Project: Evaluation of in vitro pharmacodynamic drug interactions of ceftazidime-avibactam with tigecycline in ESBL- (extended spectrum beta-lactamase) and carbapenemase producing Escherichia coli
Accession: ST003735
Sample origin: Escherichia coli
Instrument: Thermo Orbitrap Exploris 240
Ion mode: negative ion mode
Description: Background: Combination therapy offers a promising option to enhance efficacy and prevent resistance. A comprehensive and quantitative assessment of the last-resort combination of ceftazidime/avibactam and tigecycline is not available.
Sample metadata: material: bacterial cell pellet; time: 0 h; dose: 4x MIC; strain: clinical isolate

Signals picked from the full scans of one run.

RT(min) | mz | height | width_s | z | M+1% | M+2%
6.25 | 148.044 | 1.1e6 | 11 | 1 | 6 | 5
6.25 | 289.922 | 8.3e5 | 9 | 1 | 8 | 48
6.25 | 156.054 | 4.1e5 | 12 | - | - | -
6.25 | 356.172 | 1.7e5 | 14 | - | - | -
6.25 | 153.061 | 1.5e5 | 11 | - | - | -
6.25 | 283.908 | 1.2e5 | 11 | - | - | -
6.25 | 179.038 | 1.1e5 | 23 | - | - | -
6.25 | 312.047 | 1.0e5 | 15 | - | - | -
6.26 | 132.868 | 5.9e5 | 29 | - | - | -
6.26 | 172.832 | 3.8e5 | 14 | - | - | -
6.26 | 134.865 | 3.5e5 | 12 | - | - | -
6.26 | 331.105 | 2.7e5 | 9 | - | - | -
6.26 | 136.863 | 1.7e5 | 6 | - | - | -
6.26 | 293.917 | 1.7e5 | 9 | - | - | -
6.26 | 347.079 | 1.6e5 | 9 | - | - | -
6.27 | 61.018 | 2.0e6 | 3 | - | - | -
6.27 | 153.054 | 4.0e5 | 7 | - | - | -
6.27 | 252.035 | 2.3e5 | 14 | - | - | -
6.27 | 281.911 | 1.0e5 | 8 | - | - | -
6.27 | 162.940 | 9.2e4 | 33 | - | - | -
6.27 | 346.027 | 8.3e4 | 15 | - | - | -
6.28 | 137.105 | 1.1e6 | 5 | - | - | -
6.28 | 287.925 | 6.8e5 | 9 | - | - | -
6.28 | 212.016 | 1.7e5 | 13 | - | - | -
6.28 | 105.051 | 9.1e4 | 11 | - | - | -
6.29 | 281.099 | 1.6e6 | 7 | 1 | 9 | -
6.29 | 236.061 | 5.3e5 | 18 | - | - | -
6.29 | 437.215 | 9.1e4 | 4 | 1 | 21 | -
6.30 | 89.024 | 8.0e5 | 10 | 1 | 4 | 6
6.30 | 254.080 | 1.5e5 | 7 | 1 | 14 | 35
6.30 | 353.968 | 1.5e5 | 7 | 1 | 15 | 52
6.31 | 351.971 | 1.2e5 | 7 | 1 | 7 | -
6.35 | 137.105 | 9.7e5 | 4 | - | - | -
6.37 | 73.030 | 4.8e5 | 6 | - | - | -
6.38 | 155.002 | 2.8e5 | 48 | - | - | -
6.41 | 89.024 | 6.2e5 | 7 | - | - | -
6.41 | 201.848 | 2.4e5 | 23 | - | - | -
6.41 | 175.828 | 9.5e4 | 29 | - | - | -
6.41 | 198.853 | 8.9e4 | 19 | - | - | -
6.42 | 156.991 | 6.0e5 | 39 | - | - | -
6.42 | 176.826 | 3.9e5 | 23 | - | - | -
6.44 | 61.018 | 2.0e6 | 2 | - | - | -
6.44 | 136.863 | 1.3e5 | 9 | - | - | -
6.45 | 199.851 | 2.2e5 | 22 | - | - | -
6.46 | 197.852 | 1.4e6 | 15 | - | - | -
6.46 | 195.855 | 1.2e6 | 19 | - | - | -
6.46 | 174.829 | 1.1e6 | 25 | - | - | -
6.46 | 174.827 | 3.7e5 | 27 | - | - | -
6.46 | 173.831 | 2.9e5 | 24 | 1 | 13 | -
6.47 | 199.849 | 3.7e5 | 26 | - | - | -
6.48 | 121.089 | 2.9e5 | 9 | - | - | -
6.50 | 146.966 | 1.8e6 | 36 | - | - | -
6.50 | 197.852 | 1.4e6 | 11 | - | - | -
6.50 | 89.024 | 5.7e5 | 6 | - | - | -
6.53 | 137.105 | 7.3e5 | 4 | - | - | -
6.53 | 160.062 | 8.4e4 | 6 | - | - | -
6.57 | 61.018 | 1.9e6 | 3 | - | - | -
6.57 | 121.089 | 3.7e5 | 3 | - | - | -
6.58 | 187.109 | 9.1e4 | 7 | - | - | -
6.59 | 73.030 | 5.5e5 | 3 | - | - | -
6.60 | 61.018 | 2.1e6 | 6 | - | - | -
6.60 | 127.001 | 1.9e5 | 114 | - | - | -
6.60 | 136.863 | 9.5e4 | 5 | - | - | -
6.61 | 89.024 | 5.3e5 | 3 | - | - | -
6.62 | 217.120 | 9.2e4 | 9 | - | - | -
6.63 | 121.089 | 7.6e5 | 5 | - | - | -
6.64 | 119.947 | 1.1e5 | 29 | - | - | -
6.66 | 61.018 | 2.0e6 | 4 | - | - | -
6.66 | 89.024 | 4.9e5 | 5 | - | - | -
6.67 | 121.089 | 1.4e6 | 2 | - | - | -
6.67 | 155.002 | 2.5e5 | 6 | - | - | -
6.67 | 176.826 | 2.1e5 | 6 | - | - | -
6.67 | 173.831 | 1.5e5 | 6 | - | - | -
6.68 | 73.030 | 6.2e5 | 3 | - | - | -
6.71 | 179.038 | 9.3e4 | 11 | - | - | -
6.72 | 154.058 | 3.8e5 | 4 | - | - | -
6.73 | 73.030 | 6.3e5 | 2 | - | - | -
6.75 | 155.002 | 2.6e5 | 3 | - | - | -
6.76 | 61.018 | 2.1e6 | 4 | - | - | -
6.76 | 106.041 | 2.4e5 | 3 | - | - | -
6.77 | 288.193 | 1.5e6 | 6 | 1 | 12 | -
6.77 | 116.072 | 1.4e6 | 4 | - | - | -
6.77 | 73.030 | 7.0e5 | 3 | - | - | -
6.77 | 121.030 | 1.8e5 | 15 | - | - | -
6.77 | 228.172 | 1.7e5 | 6 | 1 | 18 | -
6.77 | 171.834 | 9.2e4 | 10 | - | - | -
6.78 | 264.149 | 1.0e6 | 6 | 1 | 11 | 31
6.78 | 291.168 | 6.9e5 | 6 | 1 | 12 | -
6.78 | 132.868 | 4.4e5 | 13 | - | - | -
6.78 | 134.895 | 4.0e5 | 8 | - | - | -
6.78 | 155.002 | 2.6e5 | 2 | - | - | -
6.78 | 209.949 | 1.7e5 | 26 | - | - | -
6.78 | 304.098 | 1.2e5 | 9 | 1 | 17 | -
6.78 | 274.177 | 8.6e4 | 6 | 1 | 16 | -
6.79 | 116.072 | 1.8e6 | 4 | - | - | -
6.80 | 136.863 | 1.1e5 | 17 | - | - | -
6.82 | 61.018 | 1.9e6 | 3 | - | - | -
6.82 | 155.002 | 3.0e5 | 9 | - | - | -
6.82 | 120.085 | 2.6e5 | 6 | - | - | -
6.85 | 173.831 | 9.5e4 | 15 | - | - | -
